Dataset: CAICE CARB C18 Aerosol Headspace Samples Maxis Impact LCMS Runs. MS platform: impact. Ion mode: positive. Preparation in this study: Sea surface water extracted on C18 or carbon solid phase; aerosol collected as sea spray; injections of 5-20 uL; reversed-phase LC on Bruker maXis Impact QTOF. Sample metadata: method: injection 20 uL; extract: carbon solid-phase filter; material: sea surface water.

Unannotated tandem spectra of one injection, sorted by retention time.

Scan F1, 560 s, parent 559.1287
ions = {184.891: 368, 186.996: 212, 223.062: 396, 224.064: 192, 225.046: 261, 226.059: 287, 227.051: 187, 228.984: 327, 268.998: 207, 281.055: 181, 283.045: 207, 287.017: 218, 299.063: 296, 301.057: 230, 355.069: 187, 355.929: 161, 356.076: 166, 357.069: 261, 358.071: 347, 372.116: 166, 373.094: 181, 559.129: 999}

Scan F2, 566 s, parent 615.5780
ions = {104.993: 144, 120.974: 161, 184.888: 258, 227.205: 128, 229.983: 150, 241.103: 178, 300.962: 122, 302.208: 208, 348.904: 142, 353.046: 150, 358.063: 125, 371.164: 447, 372.167: 214, 383.327: 155, 409.779: 130, 453.173: 328, 454.185: 147, 490.956: 128, 526.394: 128, 567.567: 172, 613.337: 133, 615.579: 999}

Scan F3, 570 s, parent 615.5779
ions = {169.069: 114, 172.975: 112, 184.883: 233, 186.997: 131, 226.875: 107, 254.987: 109, 267.896: 129, 269.001: 112, 287.888: 119, 308.875: 192, 329.986: 119, 360.078: 225, 368.076: 114, 369.833: 121, 371.161: 153, 373.880: 204, 401.971: 155, 430.086: 112, 453.170: 129, 531.383: 112, 612.854: 129, 615.576: 999}

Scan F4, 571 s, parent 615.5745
ions = {125.127: 123, 184.887: 210, 226.875: 123, 227.201: 120, 228.990: 107, 268.990: 99, 281.036: 99, 341.016: 99, 356.079: 101, 356.841: 110, 357.073: 116, 371.163: 160, 401.979: 118, 409.188: 96, 453.249: 107, 468.996: 96, 576.404: 96, 603.669: 99, 612.377: 103, 612.894: 118, 613.583: 171, 615.578: 999}

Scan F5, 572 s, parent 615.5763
ions = {104.991: 227, 128.956: 100, 149.076: 122, 186.986: 120, 226.878: 157, 227.198: 107, 227.886: 100, 229.148: 105, 233.175: 100, 239.097: 110, 252.874: 110, 269.004: 225, 283.284: 142, 300.921: 117, 311.365: 142, 356.079: 102, 357.055: 125, 357.090: 102, 371.172: 110, 417.906: 100, 558.533: 112, 615.582: 999}

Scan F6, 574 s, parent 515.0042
ions = {104.991: 650, 128.956: 132, 165.088: 127, 177.121: 145, 179.080: 140, 184.890: 247, 186.997: 999, 189.009: 152, 267.886: 120, 268.996: 426, 270.003: 177, 291.900: 127, 294.000: 127, 306.267: 122, 347.786: 115, 348.902: 167, 373.159: 204, 413.091: 115, 432.995: 115, 468.299: 122, 512.963: 115, 513.233: 122}

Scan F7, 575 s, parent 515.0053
ions = {57.076: 114, 99.080: 159, 101.002: 107, 104.991: 708, 105.996: 149, 128.949: 199, 161.023: 114, 175.034: 107, 184.888: 251, 186.998: 999, 188.974: 107, 188.993: 134, 224.885: 117, 238.142: 122, 266.894: 189, 268.140: 132, 268.999: 825, 371.162: 117, 372.158: 186, 373.848: 114, 430.318: 122, 437.255: 119}

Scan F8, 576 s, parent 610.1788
ions = {102.068: 163, 147.066: 170, 149.045: 297, 221.080: 390, 222.089: 179, 266.999: 381, 281.302: 262, 282.048: 207, 282.277: 428, 283.289: 167, 285.009: 177, 299.062: 458, 299.310: 335, 309.321: 218, 310.311: 437, 311.317: 181, 327.334: 474, 355.075: 999, 356.070: 455, 357.072: 184, 358.070: 239, 566.570: 195}

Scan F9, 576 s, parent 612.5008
ions = {133.087: 458, 147.066: 511, 149.048: 420, 177.114: 439, 221.087: 318, 266.999: 628, 268.005: 352, 281.050: 670, 282.281: 435, 285.009: 424, 287.009: 314, 299.306: 605, 309.334: 424, 310.314: 999, 327.332: 405, 355.073: 659, 356.073: 473, 357.071: 325, 400.986: 360, 417.043: 325, 565.568: 738, 597.485: 318}

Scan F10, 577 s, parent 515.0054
ions = {97.099: 92, 104.991: 659, 128.952: 123, 161.018: 112, 177.114: 101, 184.888: 219, 185.895: 215, 186.997: 999, 188.002: 311, 188.032: 103, 211.151: 112, 265.107: 94, 266.895: 181, 267.895: 168, 269.000: 290, 269.997: 152, 321.203: 105, 343.243: 114, 349.145: 110, 437.317: 89, 473.309: 94, 512.301: 141}

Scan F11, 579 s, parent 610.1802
ions = {147.067: 311, 167.062: 212, 221.086: 242, 227.204: 187, 239.097: 390, 267.003: 272, 268.002: 448, 281.053: 231, 281.295: 221, 282.282: 515, 283.284: 196, 285.009: 212, 286.011: 228, 299.307: 448, 300.058: 194, 300.308: 208, 310.316: 392, 311.322: 203, 327.338: 233, 355.068: 999, 356.075: 258, 565.569: 277}

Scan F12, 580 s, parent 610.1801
ions = {221.088: 802, 222.085: 192, 239.102: 298, 266.999: 332, 281.296: 322, 282.047: 236, 282.282: 529, 285.015: 841, 286.016: 199, 299.065: 423, 299.310: 472, 300.062: 251, 309.325: 219, 310.313: 428, 311.317: 283, 326.975: 180, 327.337: 298, 355.072: 999, 356.076: 568, 357.073: 273, 400.987: 204, 565.564: 271}

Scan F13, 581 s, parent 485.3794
ions = {104.990: 128, 129.990: 53, 147.115: 52, 151.102: 44, 151.964: 64, 160.081: 40, 184.890: 59, 186.989: 76, 227.205: 47, 278.270: 46, 307.811: 47, 318.139: 37, 343.134: 38, 397.186: 43, 402.183: 40, 405.320: 40, 414.329: 54, 424.973: 42, 431.127: 43, 441.348: 40, 466.271: 48, 485.381: 999}

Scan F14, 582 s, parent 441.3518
ions = {104.998: 67, 119.087: 67, 129.987: 150, 141.928: 71, 169.005: 69, 184.891: 83, 211.996: 67, 225.888: 66, 233.121: 64, 237.213: 83, 240.881: 66, 254.991: 76, 340.989: 66, 343.236: 69, 357.145: 64, 361.212: 66, 363.926: 64, 367.208: 71, 378.995: 64, 401.274: 85, 421.354: 81, 441.356: 999}

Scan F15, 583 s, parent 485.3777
ions = {104.987: 156, 128.949: 156, 129.990: 421, 133.089: 169, 154.116: 139, 160.075: 179, 177.098: 163, 177.119: 206, 184.892: 193, 186.090: 159, 226.815: 143, 228.216: 153, 242.850: 153, 254.985: 236, 274.956: 153, 277.044: 156, 279.173: 149, 301.224: 219, 360.860: 183, 404.135: 189, 474.729: 146, 485.379: 999}

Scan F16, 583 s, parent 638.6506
ions = {129.992: 111, 133.089: 107, 195.127: 132, 228.983: 272, 253.973: 109, 266.890: 153, 283.266: 207, 309.325: 228, 310.311: 999, 311.314: 444, 327.337: 396, 328.344: 121, 329.360: 121, 338.336: 111, 346.793: 111, 357.138: 121, 371.185: 138, 385.171: 109, 576.242: 121, 593.598: 440, 594.605: 237, 595.599: 109}

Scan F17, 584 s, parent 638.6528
ions = {184.887: 82, 221.137: 92, 228.983: 225, 229.986: 90, 254.980: 76, 284.807: 97, 299.312: 79, 309.326: 340, 310.313: 999, 311.315: 173, 312.317: 100, 317.979: 79, 326.974: 76, 327.339: 444, 328.347: 143, 338.352: 89, 346.795: 112, 476.802: 85, 553.371: 84, 593.599: 437, 594.591: 186, 607.574: 80}

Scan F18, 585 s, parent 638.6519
ions = {161.028: 66, 186.987: 87, 227.880: 53, 228.984: 101, 229.986: 57, 283.262: 130, 283.298: 56, 300.324: 53, 309.324: 269, 310.268: 56, 310.312: 999, 311.315: 115, 327.340: 328, 328.341: 127, 338.369: 54, 390.889: 54, 407.741: 54, 593.592: 319, 594.596: 115, 595.635: 79, 635.403: 71, 636.662: 68}

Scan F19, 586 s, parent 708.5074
ions = {383.148: 31, 385.185: 29, 439.203: 271, 440.203: 62, 441.206: 41, 495.266: 696, 495.338: 27, 496.267: 207, 497.271: 83, 551.330: 999, 551.432: 24, 551.552: 22, 552.332: 328, 553.332: 110, 554.347: 40, 607.391: 760, 608.396: 266, 609.394: 117, 610.391: 21, 663.453: 792, 664.456: 299, 665.458: 86}

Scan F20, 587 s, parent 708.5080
ions = {227.200: 23, 344.793: 28, 383.138: 57, 439.204: 208, 440.208: 55, 441.226: 25, 495.266: 869, 495.807: 21, 496.271: 239, 497.273: 124, 551.329: 999, 552.332: 267, 553.340: 68, 607.320: 26, 607.388: 678, 608.397: 242, 609.394: 47, 610.383: 28, 663.450: 498, 664.460: 240, 665.464: 88, 666.458: 31}

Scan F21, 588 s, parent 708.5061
ions = {184.891: 41, 187.003: 41, 439.203: 293, 440.212: 114, 441.215: 40, 495.206: 39, 495.266: 912, 495.337: 35, 496.268: 205, 497.274: 54, 551.329: 909, 551.407: 46, 552.330: 307, 554.347: 40, 607.389: 999, 608.395: 427, 609.399: 53, 662.421: 42, 663.452: 812, 664.458: 359, 665.461: 163, 708.510: 56}

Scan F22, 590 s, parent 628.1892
ions = {207.033: 188, 223.066: 514, 224.062: 266, 225.044: 158, 267.001: 234, 267.996: 169, 281.049: 263, 282.056: 264, 285.011: 361, 299.062: 309, 300.065: 252, 341.021: 166, 355.072: 999, 356.074: 274, 357.071: 331, 359.027: 324, 361.031: 166, 371.102: 260, 373.085: 158, 385.184: 160, 429.085: 204, 446.110: 180}

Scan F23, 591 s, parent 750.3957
ions = {122.099: 119, 175.142: 97, 200.168: 102, 227.209: 184, 240.970: 132, 257.031: 102, 311.193: 126, 385.177: 121, 436.836: 117, 480.888: 145, 500.996: 130, 547.088: 102, 558.885: 111, 574.382: 106, 671.562: 97, 687.480: 124, 693.342: 124, 709.375: 971, 710.390: 457, 711.388: 999, 712.371: 147, 712.381: 247}

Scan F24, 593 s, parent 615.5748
ions = {133.089: 45, 155.986: 27, 175.104: 34, 177.114: 31, 212.996: 31, 222.079: 28, 243.096: 30, 268.993: 27, 269.151: 31, 281.757: 27, 282.044: 32, 311.348: 29, 358.078: 28, 361.220: 27, 394.200: 28, 405.993: 28, 415.309: 31, 418.049: 30, 421.765: 28, 465.880: 31, 533.091: 33, 615.581: 999}

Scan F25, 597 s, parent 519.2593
ions = {104.991: 35, 122.986: 40, 187.001: 61, 187.022: 34, 217.102: 34, 250.956: 36, 251.043: 58, 268.906: 35, 273.119: 37, 278.220: 34, 307.115: 160, 311.306: 47, 345.802: 38, 363.175: 217, 371.175: 44, 381.143: 34, 436.977: 34, 487.258: 36, 516.379: 35, 517.355: 59, 517.380: 54, 519.263: 999}

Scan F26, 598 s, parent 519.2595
ions = {101.112: 19, 133.080: 24, 164.925: 21, 174.134: 22, 184.892: 22, 200.145: 20, 232.087: 20, 251.047: 23, 253.061: 24, 257.063: 20, 307.112: 81, 308.122: 25, 361.175: 20, 363.175: 154, 364.172: 36, 371.156: 20, 376.218: 25, 404.204: 24, 419.238: 67, 475.295: 29, 517.380: 54, 519.262: 999}

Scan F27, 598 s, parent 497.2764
ions = {184.889: 95, 185.145: 79, 186.898: 81, 186.994: 182, 199.235: 88, 225.894: 81, 229.152: 79, 251.044: 86, 284.253: 97, 302.216: 124, 308.114: 79, 357.214: 83, 365.179: 95, 365.226: 108, 385.166: 106, 389.218: 86, 438.013: 110, 441.218: 335, 442.222: 139, 442.314: 85, 495.289: 83, 497.281: 999}

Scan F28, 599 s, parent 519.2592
ions = {104.992: 12, 186.998: 12, 190.989: 12, 230.792: 12, 235.880: 12, 251.009: 12, 251.048: 28, 251.132: 14, 254.252: 13, 254.909: 13, 269.004: 19, 282.280: 13, 307.110: 82, 308.119: 24, 363.174: 110, 364.182: 24, 365.183: 13, 419.238: 38, 420.237: 19, 475.307: 22, 517.384: 22, 519.261: 999}

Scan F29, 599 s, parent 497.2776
ions = {103.043: 87, 126.945: 68, 147.082: 75, 177.122: 78, 184.894: 181, 186.998: 79, 242.182: 68, 251.012: 100, 252.058: 83, 253.055: 89, 254.979: 98, 283.179: 73, 364.172: 78, 403.193: 67, 409.791: 73, 415.287: 95, 422.255: 91, 441.213: 441, 442.221: 141, 481.324: 70, 494.368: 89, 497.278: 999}

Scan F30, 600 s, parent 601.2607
ions = {102.126: 23, 122.102: 48, 130.164: 36, 193.138: 21, 212.999: 23, 221.137: 23, 246.874: 21, 247.180: 21, 272.968: 25, 357.143: 59, 365.256: 21, 420.838: 25, 463.172: 21, 497.284: 44, 499.310: 26, 503.103: 27, 512.266: 23, 518.102: 28, 519.263: 999, 520.263: 290, 520.739: 23, 521.266: 136}
